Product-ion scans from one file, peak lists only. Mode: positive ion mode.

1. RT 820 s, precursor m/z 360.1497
342.2873 24%
341.2080 100%
340.2468 91%
330.2089 21%
329.2325 14%
314.3222 26%
313.3289 30%
312.3539 13%
299.3209 17%
269.1978 49%
268.0154 31%
254.1611 14%
246.0461 15%
245.1935 33%
227.2622 15%
211.1710 22%
197.1706 18%
193.1341 18%

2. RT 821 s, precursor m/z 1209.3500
1191.6166 59%
1190.3849 40%
1189.5739 42%
1187.1489 18%
1176.8350 14%
1174.6479 19%
1142.0006 15%
1119.2291 14%
1094.3687 21%
1093.1848 15%
1061.6693 16%
1046.7452 26%
1046.0027 14%
1042.5500 21%
994.6322 15%
852.0408 19%
705.3000 100%
704.2315 16%

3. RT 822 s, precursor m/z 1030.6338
1012.6637 33%
1002.6150 18%
970.2716 19%
969.3121 37%
959.8243 19%
958.6697 25%
918.6832 18%
917.5720 43%
867.2611 28%
800.5394 25%
787.5303 27%
786.4594 100%
714.5763 21%
708.5375 23%
707.4781 92%
693.5065 27%
594.4269 29%
463.3737 46%

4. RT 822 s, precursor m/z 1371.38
1353.5469 65%
1352.4541 100%
1351.3903 30%
1339.5713 22%
1335.7603 30%
1325.5059 30%
1289.7047 20%
1240.8207 23%
1239.4196 34%
1119.7866 22%
1112.7125 18%
1104.4097 19%
1089.7148 27%
1029.4843 18%
867.2616 30%
705.3318 78%
672.0601 24%
529.5301 26%

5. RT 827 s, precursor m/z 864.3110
847.4268 87%
846.3821 100%
845.3889 98%
844.3878 24%
828.4430 17%
820.5193 29%
819.4185 20%
802.5927 17%
801.3938 14%
773.3052 25%
749.4281 19%
748.3340 15%
735.4036 17%
701.4065 13%
689.3339 18%
684.3580 20%
666.2947 14%
642.3403 44%

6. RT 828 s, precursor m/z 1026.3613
1009.5797 42%
1008.5776 100%
1007.5563 82%
1006.5393 60%
990.4432 13%
989.7336 16%
988.6572 14%
982.4712 15%
981.4681 15%
911.5068 16%
910.5668 17%
909.5591 12%
896.5544 19%
878.2904 18%
812.2347 14%
799.5409 14%
689.2195 15%
686.5184 16%

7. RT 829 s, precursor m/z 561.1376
551.1804 31%
544.3982 22%
543.3903 83%
542.3314 100%
524.3119 22%
516.4197 21%
501.3189 18%
447.3503 15%
446.3957 12%
445.3627 18%
440.0108 12%
432.3426 33%
430.3253 14%
429.3541 13%
414.3206 17%
413.3759 20%
398.2929 30%
347.2878 16%

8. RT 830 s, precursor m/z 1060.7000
1042.6609 28%
1041.7264 27%
988.7126 23%
987.7323 17%
947.6825 32%
946.8322 37%
945.9042 19%
817.5590 29%
816.5475 100%
815.6537 72%
814.5789 42%
744.6238 17%
723.5004 48%
709.5989 25%
708.6477 54%
707.6124 47%
479.3361 18%
463.4399 24%

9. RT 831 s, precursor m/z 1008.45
991.3092 25%
990.4740 100%
989.4832 79%
988.4474 52%
976.4979 17%
971.1328 22%
964.3927 23%
963.3911 17%
962.4845 22%
946.5237 20%
891.8757 17%
889.5853 16%
887.5148 17%
778.5834 16%
689.3692 16%
685.5587 17%
486.8680 37%
325.1516 71%

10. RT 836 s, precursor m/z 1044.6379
1026.6508 33%
1016.6273 16%
973.7600 17%
972.7288 24%
932.6257 23%
931.6769 42%
814.6017 23%
801.5254 49%
800.4985 100%
729.6225 13%
728.4998 24%
708.6490 32%
707.5492 91%
693.4988 17%
594.4442 34%
481.3628 14%
463.3628 50%
391.4106 21%

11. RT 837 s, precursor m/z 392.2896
382.4044 4%
375.1897 10%
374.2142 28%
373.2778 29%
355.2942 4%
348.3402 5%
347.3009 8%
346.2645 4%
331.2059 4%
303.2793 4%
301.3220 6%
277.2095 4%
276.1706 5%
275.2471 8%
274.1924 100%
263.2560 5%
229.2110 5%
118.1606 5%

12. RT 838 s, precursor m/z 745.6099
729.4611 13%
728.3489 100%
727.3760 74%
726.3929 40%
710.3074 18%
709.3817 14%
702.5687 16%
701.6462 16%
700.7479 11%
682.2680 13%
631.4199 15%
630.3398 14%
615.3713 15%
599.6314 16%
583.2959 15%
581.3828 12%
527.2216 27%
517.3519 11%

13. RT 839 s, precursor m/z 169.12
159.0169 5%
152.1989 69%
151.1558 59%
150.1188 100%
141.1220 7%
140.0804 5%
127.0802 3%
125.1189 4%
124.1469 32%
123.0822 13%
122.1613 18%
113.1212 4%
107.9344 4%

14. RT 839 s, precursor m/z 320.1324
303.2272 14%
302.1896 31%
301.1924 100%
291.2375 4%
289.2814 7%
283.1816 14%
277.1951 6%
276.2015 4%
275.1271 10%
274.2036 9%
272.9339 8%
261.2561 16%
260.3112 8%
247.1633 5%
229.2026 49%
211.2155 10%
204.1057 56%
158.1052 5%

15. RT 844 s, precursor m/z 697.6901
680.3581 11%
679.3008 22%
678.3348 28%
660.3170 4%
653.4749 6%
652.3197 12%
636.3369 4%
634.1545 4%
596.3503 4%
581.4035 4%
576.3477 4%
568.3131 5%
567.3923 4%
565.0674 6%
549.3230 8%
528.2281 11%
527.1915 100%
429.2184 15%

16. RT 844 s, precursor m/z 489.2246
479.4933 25%
472.3212 13%
471.2726 68%
470.2909 100%
453.3846 13%
452.2898 11%
445.3716 14%
444.2858 18%
398.2346 11%
375.3116 17%
373.2316 12%
371.3438 21%
369.1566 10%
368.0966 10%
360.3135 11%
357.2892 11%
327.2956 16%
326.3300 25%

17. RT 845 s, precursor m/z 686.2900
669.2594 61%
668.2910 91%
667.3420 100%
650.3854 17%
643.4827 19%
570.3423 16%
568.3737 34%
567.3013 14%
566.2368 15%
527.2205 49%
525.2436 17%
524.2861 17%
515.2965 16%
506.2901 22%
505.5876 19%
434.2303 15%
344.2571 19%
343.0981 25%

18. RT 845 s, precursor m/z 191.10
182.1991 8%
175.0578 10%
174.1680 38%
173.1380 100%
172.1256 42%
147.1034 12%
146.0703 9%
124.0771 4%

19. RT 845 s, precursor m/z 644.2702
642.6195 27%
633.9862 26%
628.3181 20%
627.2808 62%
626.3472 93%
625.3455 100%
601.1832 29%
600.1550 19%
599.3761 33%
569.0577 19%
546.3538 23%
530.3793 31%
529.2620 24%
528.3640 43%
527.3522 21%
515.1985 19%
514.2937 28%
481.3030 23%

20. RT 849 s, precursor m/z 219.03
202.1514 5%
201.2268 61%
200.1400 100%
190.1418 4%
183.1075 2%
182.0521 8%
176.1297 4%
175.0577 20%
174.2117 11%
173.2099 9%
172.0655 8%
159.1251 6%
154.1247 2%
148.0472 3%
147.1841 6%
146.1309 3%
129.1419 14%
118.1579 3%

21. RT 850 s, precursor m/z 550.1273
548.6040 100%
534.2283 4%
533.2795 12%
532.3384 17%
531.2360 8%
507.4578 5%
506.4293 4%
490.2138 4%
489.2296 4%
478.5560 3%
450.3099 3%
436.4032 6%
430.2705 6%
429.1547 4%
389.4557 3%
388.2602 4%
387.2783 4%
208.2038 9%

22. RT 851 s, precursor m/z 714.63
697.3156 62%
696.3274 70%
695.3113 73%
679.3036 14%
678.4089 16%
670.2475 17%
669.3278 14%
598.3320 18%
597.3798 18%
596.3960 25%
552.2938 18%
543.1807 17%
528.3755 35%
527.2476 100%
429.1942 30%
372.2008 19%
371.1448 13%
210.0436 16%

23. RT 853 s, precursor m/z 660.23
643.3018 77%
642.3398 100%
641.3015 99%
617.4185 20%
616.3861 17%
615.3746 36%
600.2264 23%
599.2570 19%
598.3356 18%
544.1498 38%
531.3768 22%
530.3432 22%
513.1913 17%
512.2866 17%
498.3516 18%
497.3629 54%
479.1102 20%
467.2198 18%

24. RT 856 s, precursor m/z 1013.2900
996.4801 3%
995.3920 8%
954.3079 17%
953.3065 97%
893.3943 12%
852.3887 15%
851.3005 100%
834.3193 9%
833.3361 58%
791.2970 12%
690.2363 5%
689.2512 52%
672.3739 7%
671.2817 48%
629.4097 7%
527.2581 18%
509.2713 31%
347.2342 5%

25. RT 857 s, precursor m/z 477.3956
460.2654 24%
459.2205 70%
458.2230 96%
448.4540 10%
446.2296 10%
434.3215 11%
433.2843 11%
432.3562 11%
405.1889 19%
387.2694 100%
363.2387 12%
348.3144 17%
347.2355 14%
314.2224 19%
305.2202 26%
296.0374 10%
278.0938 24%
226.1831 11%

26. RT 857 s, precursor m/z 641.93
625.4390 15%
624.3002 47%
623.3418 100%
622.4743 48%
597.2407 30%
579.5021 23%
578.8342 17%
551.6552 13%
528.3605 15%
527.2184 14%
526.3328 35%
525.3290 14%
521.4164 12%
512.4094 23%
510.3579 16%
479.3506 15%
468.2751 47%
467.1700 39%

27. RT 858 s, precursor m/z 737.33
720.3707 53%
719.3279 100%
718.3440 49%
701.2864 18%
694.4429 16%
693.4188 25%
692.3394 29%
677.4380 13%
676.2761 15%
623.4915 11%
622.3561 11%
620.4539 11%
617.3784 12%
616.1392 16%
609.4342 15%
608.3666 20%
575.2964 17%
527.2854 24%

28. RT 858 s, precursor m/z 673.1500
656.4284 30%
655.2798 70%
654.3411 44%
653.6565 9%
630.3547 16%
629.4115 100%
628.2985 16%
612.3212 14%
558.3147 10%
555.2305 17%
552.4076 14%
527.3923 8%
526.2803 11%
511.3135 20%
510.2785 48%
509.2724 15%
331.2318 11%
329.1129 10%

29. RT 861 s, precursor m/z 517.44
507.4506 25%
500.4206 33%
499.3029 100%
498.3549 78%
472.3260 22%
435.8575 17%
434.8420 12%
426.3767 25%
403.3190 24%
402.3160 16%
399.3241 15%
388.4281 18%
370.3956 14%
365.2740 36%
355.3031 23%
354.2303 20%
345.3249 22%
175.1682 13%

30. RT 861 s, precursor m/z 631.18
621.1537 22%
614.2878 28%
613.3389 67%
612.4091 100%
595.2290 16%
587.3412 20%
586.2731 22%
568.4148 11%
517.3199 15%
515.4083 13%
514.3264 12%
513.3552 22%
510.2807 13%
501.4120 13%
494.3727 24%
484.2848 13%
468.1960 17%
289.1559 25%

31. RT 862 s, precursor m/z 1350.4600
1333.5452 100%
1332.4395 77%
1330.9775 89%
1307.7194 24%
1306.6266 31%
1305.9050 46%
1290.5116 27%
1289.8925 31%
1258.5079 42%
1188.5839 25%
1110.4630 29%
1099.6722 26%
1096.6692 27%
1008.2794 28%
981.3407 25%
845.5967 24%
648.0902 25%
527.3683 29%

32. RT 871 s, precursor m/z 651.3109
635.4191 14%
634.2814 60%
633.3688 90%
632.2970 100%
622.4174 14%
621.3493 17%
608.3899 23%
607.2822 19%
551.4309 14%
537.5105 36%
535.3999 22%
531.2825 18%
522.3525 15%
521.2949 20%
504.2599 13%
489.3090 16%
488.4294 26%
422.2908 14%

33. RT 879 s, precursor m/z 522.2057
515.8434 20%
515.1344 32%
514.1371 18%
507.3969 77%
506.2844 79%
505.2905 47%
480.3313 17%
479.1696 19%
467.4368 21%
464.2896 15%
443.2763 43%
434.8827 25%
434.2176 50%
396.2848 23%
395.2662 21%
362.1318 18%
353.1754 100%
272.1516 60%

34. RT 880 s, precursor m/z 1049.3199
1031.9055 26%
1030.5525 41%
1029.6570 37%
976.7061 27%
975.6521 33%
935.6067 37%
934.6388 46%
818.5894 24%
817.5295 29%
804.4684 84%
803.4949 100%
802.7354 55%
725.5229 44%
724.4462 53%
723.4650 27%
710.5538 31%
544.2502 28%
543.1703 28%

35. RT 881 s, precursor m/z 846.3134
832.3650 16%
831.4066 58%
830.3665 100%
829.3674 80%
828.5463 34%
812.4799 17%
811.4319 15%
804.3812 20%
803.1940 24%
747.4481 19%
746.3661 21%
745.4448 18%
733.5262 14%
719.2877 13%
718.1777 13%
687.3213 19%
685.4142 12%
325.0093 19%

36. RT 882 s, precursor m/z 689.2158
673.3144 5%
672.3200 23%
671.3945 4%
631.2870 15%
630.2579 94%
629.2082 17%
570.2787 8%
529.2477 13%
528.2573 100%
527.2687 47%
511.2847 12%
510.2873 78%
509.2775 37%
468.3217 6%
366.1873 18%
365.1801 23%
348.2229 20%
347.2055 26%

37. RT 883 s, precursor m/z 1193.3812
1177.7202 12%
1176.6569 29%
1175.8477 11%
1157.6846 6%
1151.8116 7%
1135.3109 12%
1134.3610 66%
1133.7194 15%
1074.4231 7%
1033.3945 10%
1032.4573 28%
1031.5850 25%
1015.4187 9%
870.3226 10%
852.3674 10%
691.3812 15%
690.3455 100%
689.3202 75%

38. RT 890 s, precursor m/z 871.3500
854.4302 10%
853.4988 28%
852.4714 23%
851.5939 8%
835.4716 5%
827.5132 8%
826.5403 7%
810.3428 6%
756.4905 4%
755.5275 4%
750.1492 5%
742.4371 4%
723.3311 4%
708.3842 6%
529.1659 6%
528.2040 100%
527.2432 71%
366.1979 5%

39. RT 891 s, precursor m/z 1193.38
1175.5664 6%
1174.5157 9%
1173.6959 8%
1134.3547 6%
1133.3716 28%
1132.3513 100%
1131.3010 7%
1072.2913 5%
1032.4104 5%
1031.2777 13%
1030.3318 56%
1029.3441 14%
1012.2468 19%
1011.3386 10%
868.3364 15%
867.4812 9%
850.3153 5%
689.3600 60%

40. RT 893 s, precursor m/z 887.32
870.3900 66%
869.3872 81%
868.4088 47%
867.6769 25%
851.3247 22%
843.4818 17%
842.6107 20%
788.5963 11%
787.4247 28%
773.3425 12%
766.2737 11%
740.4518 11%
706.4019 12%
645.4772 24%
545.3317 43%
544.2341 100%
543.2381 89%
527.2548 13%

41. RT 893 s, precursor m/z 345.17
336.1164 25%
329.2636 13%
328.3407 30%
327.2727 100%
326.2276 78%
313.9717 11%
301.2112 15%
300.2150 13%
298.3630 14%
285.3136 12%
283.2049 11%
264.8453 11%
263.9802 88%
254.1325 23%
245.2738 11%
228.1963 13%
182.2128 11%
175.1710 19%

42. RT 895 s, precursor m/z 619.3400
609.2881 10%
602.4094 44%
601.3942 100%
600.2914 56%
589.3384 13%
584.4734 13%
583.3496 11%
576.4004 18%
575.3439 18%
574.2604 15%
559.2306 11%
503.2652 9%
499.3640 10%
491.2317 14%
458.2506 18%
456.4565 15%
438.5381 12%
277.2864 14%

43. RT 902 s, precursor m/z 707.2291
692.4145 4%
691.3671 7%
690.3732 6%
689.3586 3%
367.2374 19%
366.1988 100%
365.2343 97%

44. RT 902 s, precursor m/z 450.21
440.0473 20%
433.1898 21%
432.1632 43%
431.2902 100%
419.2169 17%
414.3866 11%
413.2700 13%
406.4413 13%
405.2929 29%
389.4234 11%
387.4193 19%
359.1807 15%
350.3770 28%
347.1403 36%
329.2379 11%
318.0874 19%
288.2640 12%
287.2327 31%

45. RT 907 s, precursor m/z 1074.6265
1058.6737 10%
1057.5721 25%
1047.6592 18%
1004.6046 10%
1003.6276 20%
963.5768 18%
962.6083 31%
961.8975 12%
832.5187 39%
831.5323 100%
830.6781 49%
759.6027 16%
725.4523 26%
724.4649 57%
723.4556 31%
610.4826 8%
480.3287 10%
479.2906 13%

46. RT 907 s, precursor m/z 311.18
294.1705 30%
293.1804 49%
292.1739 100%
282.1909 23%
274.1832 17%
267.2081 12%
266.1168 14%
265.1398 17%
264.1577 26%
251.2115 12%
250.3006 18%
248.2766 17%
213.1339 14%
210.2036 23%
197.2542 10%
181.1478 29%
179.2067 10%
166.1545 11%

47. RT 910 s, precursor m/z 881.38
864.4352 46%
863.3998 54%
862.6392 32%
836.2775 13%
790.3608 52%
789.3441 100%
718.6515 14%
717.6128 11%
701.3179 13%
700.3417 37%
659.4347 32%
658.2974 49%
656.2748 9%
620.4153 30%
619.2654 51%
608.3229 16%
601.5066 11%
566.3218 12%

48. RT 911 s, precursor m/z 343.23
327.2634 13%
326.2178 58%
325.2345 72%
324.2352 68%
308.2457 9%
299.1572 14%
298.2465 9%
297.2603 13%
284.2104 12%
283.2007 11%
253.2412 15%
252.1357 9%
229.1210 9%
227.2403 12%
213.1900 11%
180.0755 15%
140.1639 27%
118.0750 100%

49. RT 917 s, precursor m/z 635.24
625.2584 16%
618.3936 17%
617.3127 64%
616.2690 91%
598.3044 27%
591.2883 16%
590.3597 19%
534.3252 16%
533.3457 100%
532.3159 26%
521.2678 17%
519.3542 11%
517.3822 12%
514.3962 13%
506.2535 13%
473.3990 13%
472.3241 20%
447.3212 29%

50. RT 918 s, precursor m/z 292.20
275.1854 97%
274.1357 66%
273.1015 90%
263.1581 15%
261.3200 15%
256.2294 13%
255.1762 13%
249.2608 20%
248.0935 11%
247.1467 48%
222.2090 24%
220.2425 13%
201.1526 11%
178.1596 9%
176.1359 18%
175.1651 18%
129.1620 11%
118.0564 100%

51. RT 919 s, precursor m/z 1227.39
1209.4462 100%
1208.5406 31%
1207.5947 89%
1183.6436 34%
1167.2673 70%
1161.4218 36%
1146.7711 32%
1137.5167 33%
1128.4921 28%
1108.8776 36%
1106.6051 34%
1094.4749 44%
1063.9263 29%
1052.7933 29%
998.5267 33%
868.1212 30%
723.3099 48%
559.0662 50%

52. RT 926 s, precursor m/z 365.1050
351.2406 20%
350.1951 50%
349.1402 100%
332.3580 7%
331.2083 7%
324.1930 9%
323.2698 9%
308.1400 9%
307.1507 57%
279.2579 10%
278.1810 19%
277.1462 7%
268.2148 9%
205.2209 36%
204.1536 13%
203.2429 34%
188.1205 7%
180.1776 21%

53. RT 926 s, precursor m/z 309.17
292.3117 6%
291.1823 100%
290.1734 15%
273.1912 31%
272.2279 7%
248.1237 2%
225.2829 23%
221.2458 2%
195.1655 3%
147.1625 4%
140.1731 6%
128.1571 2%

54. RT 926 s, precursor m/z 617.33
601.2695 30%
600.2548 100%
599.3459 100%
598.4230 97%
574.4767 47%
573.4669 36%
572.4216 45%
557.0986 33%
543.2901 29%
517.3329 56%
504.3885 22%
503.3441 46%
502.2653 26%
501.0747 22%
497.2767 25%
486.4232 25%
455.2804 33%
275.0875 29%

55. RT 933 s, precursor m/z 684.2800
667.2902 72%
666.3649 100%
665.3663 68%
648.3378 12%
641.3173 24%
640.3046 14%
639.3370 22%
569.5822 27%
567.2844 12%
566.3542 20%
554.3346 13%
543.3224 21%
528.3232 12%
527.2998 65%
509.3741 12%
467.2489 13%
342.0120 12%
341.2865 21%

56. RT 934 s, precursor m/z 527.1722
510.2997 6%
509.1781 23%
468.2525 8%
467.2027 56%
407.3066 5%
366.3004 13%
365.1644 100%
348.2853 10%
347.1456 88%
305.2780 5%
203.1945 3%
185.1888 3%

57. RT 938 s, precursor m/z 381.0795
371.7327 9%
364.2229 32%
363.2994 100%
362.2708 80%
351.3545 11%
345.2763 11%
344.3251 11%
334.0773 12%
296.2375 13%
293.2463 9%
290.1351 8%
283.3145 10%
279.2283 9%
269.2036 11%
249.2119 15%
233.1129 15%
202.1088 90%
180.1330 10%

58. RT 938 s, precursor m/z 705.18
696.0564 13%
688.4301 43%
687.3903 100%
686.5227 76%
685.4595 41%
669.3678 18%
668.4614 14%
661.3772 15%
660.2627 24%
659.2681 15%
645.1811 27%
588.4072 24%
587.3020 13%
544.3285 19%
543.2695 66%
525.2021 34%
363.2235 31%
362.1877 28%

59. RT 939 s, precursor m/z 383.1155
373.2878 6%
366.1332 9%
365.1674 28%
364.2609 28%
347.3144 5%
338.2547 6%
323.2127 4%
320.3356 4%
293.2919 5%
269.2509 8%
254.2178 4%
251.2221 6%
250.1425 6%
239.1742 5%
203.1217 33%
202.0837 100%
180.2121 4%
140.1852 4%

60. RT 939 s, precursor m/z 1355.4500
1335.4274 11%
1296.5210 12%
1295.3551 37%
1294.3892 75%
1293.4048 100%
1233.4208 15%
1193.3608 33%
1192.3441 54%
1191.2858 54%
1174.3680 17%
1173.3354 25%
1031.4359 11%
1030.3207 19%
1029.3303 33%
1012.3694 9%
1011.4633 18%
867.3287 11%
689.3007 11%

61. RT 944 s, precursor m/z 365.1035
348.2715 5%
347.1301 61%
317.3421 2%
305.2563 46%
303.8327 3%
274.9216 11%
203.1133 100%
185.1183 19%
140.1084 5%

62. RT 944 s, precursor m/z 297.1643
280.1824 15%
279.1432 100%
278.1039 83%
261.2345 22%
260.1904 13%
253.2533 11%
252.1364 16%
251.1434 13%
250.1452 12%
237.1053 44%
235.1778 8%
226.2271 15%
225.1886 94%
209.1355 10%
207.2018 17%
206.1722 12%
164.2115 14%
140.1024 9%

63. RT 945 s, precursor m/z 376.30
366.2407 6%
359.2789 25%
358.2144 35%
357.2291 62%
331.3313 9%
314.3432 7%
288.2463 7%
285.3428 17%
262.0721 6%
259.1786 7%
258.1443 69%
246.1245 14%
244.2997 8%
228.2396 6%
226.2642 6%
213.2241 9%
140.1334 100%
129.1419 7%

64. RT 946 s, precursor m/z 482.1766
473.6523 18%
472.3048 15%
465.2105 51%
464.2903 97%
463.3227 100%
445.2977 17%
438.3057 28%
437.3175 25%
368.2296 15%
366.1436 15%
365.2495 15%
364.3111 22%
354.3466 19%
353.3575 15%
350.2966 17%
319.2241 47%
301.1321 14%
140.1557 81%

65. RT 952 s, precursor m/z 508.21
498.3928 8%
491.3268 23%
490.3053 31%
489.3036 34%
471.3248 8%
464.1896 9%
463.1374 10%
407.3149 8%
390.3371 10%
379.2896 10%
363.1120 8%
347.1625 100%
345.2586 8%
329.2612 7%
328.1490 12%
311.3627 12%
310.2813 10%
166.1524 27%

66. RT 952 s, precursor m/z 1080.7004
1068.4803 3%
1063.6473 23%
1062.6353 100%
1061.4075 4%
1045.7299 4%
1044.7330 17%
1036.4082 4%
1035.6578 3%
982.6599 5%
836.5454 2%
835.4382 2%
739.5803 7%
738.5146 26%
729.4248 15%
711.4900 8%
698.5946 6%
498.3230 3%
425.1853 4%

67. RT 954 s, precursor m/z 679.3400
669.9323 32%
662.8875 39%
662.2526 54%
661.4387 100%
660.6946 27%
660.0836 34%
643.6522 24%
561.6237 28%
550.5245 24%
543.0133 25%
533.4805 30%
527.3691 53%
517.7150 31%
516.3077 30%
506.8332 27%
429.3608 28%
426.1561 27%
336.1557 63%

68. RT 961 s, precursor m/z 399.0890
382.2740 13%
381.2650 39%
380.3036 50%
368.1745 6%
354.3434 10%
310.1834 7%
309.1467 9%
301.2928 6%
298.2300 42%
281.1919 5%
271.2331 6%
252.1398 5%
250.1929 100%
237.2307 5%
236.2162 13%
219.1132 10%
180.2164 7%
140.1672 11%

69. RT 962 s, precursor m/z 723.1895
709.4558 25%
708.3949 86%
707.3995 100%
706.3439 68%
689.4386 14%
682.4059 18%
681.3297 24%
680.4014 17%
664.4592 13%
611.3290 18%
610.3422 17%
608.3614 14%
597.3735 19%
563.3313 15%
527.2281 26%
383.2287 51%
382.2116 34%
381.1761 34%

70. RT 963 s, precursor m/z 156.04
130.1508 100%

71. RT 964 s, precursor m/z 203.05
186.1755 13%
185.1846 100%
184.2272 34%
172.1737 29%
159.1450 4%
145.1446 5%
144.0681 5%
143.1057 21%
136.0662 8%
132.0409 26%
130.1371 5%
118.1460 21%
116.0005 39%
115.0132 12%
113.1339 15%
83.1072 35%
82.0689 7%
72.0361 6%

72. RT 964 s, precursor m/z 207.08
190.1539 46%
189.2121 60%
188.0987 100%
184.0617 4%
178.9860 7%
177.1427 6%
163.1615 5%
161.1952 6%
160.1369 6%
150.0916 10%
147.0760 27%
146.1542 11%
137.1730 15%
132.0261 3%
111.1532 3%

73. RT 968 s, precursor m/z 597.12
595.6011 20%
587.0612 13%
580.3965 18%
579.3191 51%
578.2786 100%
552.3610 21%
515.4474 12%
483.3263 22%
481.3322 17%
468.2986 22%
467.2402 15%
466.2265 12%
465.2147 17%
440.3078 11%
435.2538 12%
434.3100 20%
370.3367 11%
368.2787 10%

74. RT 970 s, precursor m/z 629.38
612.3033 34%
611.3318 85%
610.2975 100%
585.3428 18%
584.2432 46%
570.2463 17%
569.1873 60%
568.2861 22%
566.3243 19%
515.2645 19%
513.3521 23%
509.2367 67%
508.2010 16%
499.2663 18%
467.4158 59%
466.7080 20%
465.8606 18%
347.2775 22%

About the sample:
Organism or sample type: Bacillus
Acquired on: LTQ FT
Study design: Bacterial colonies of many Bacillus and Pseudomonas strains were analysed by nanoDESI MS/MS to build a molecular network of their metabolites. The design compares strains across two genera without treatments.
Run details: material: bacterial colony; method: nanoDESI LTQ FT
Title: MS/MS networking guided analysis of molecule and gene cluster families - Figure 1
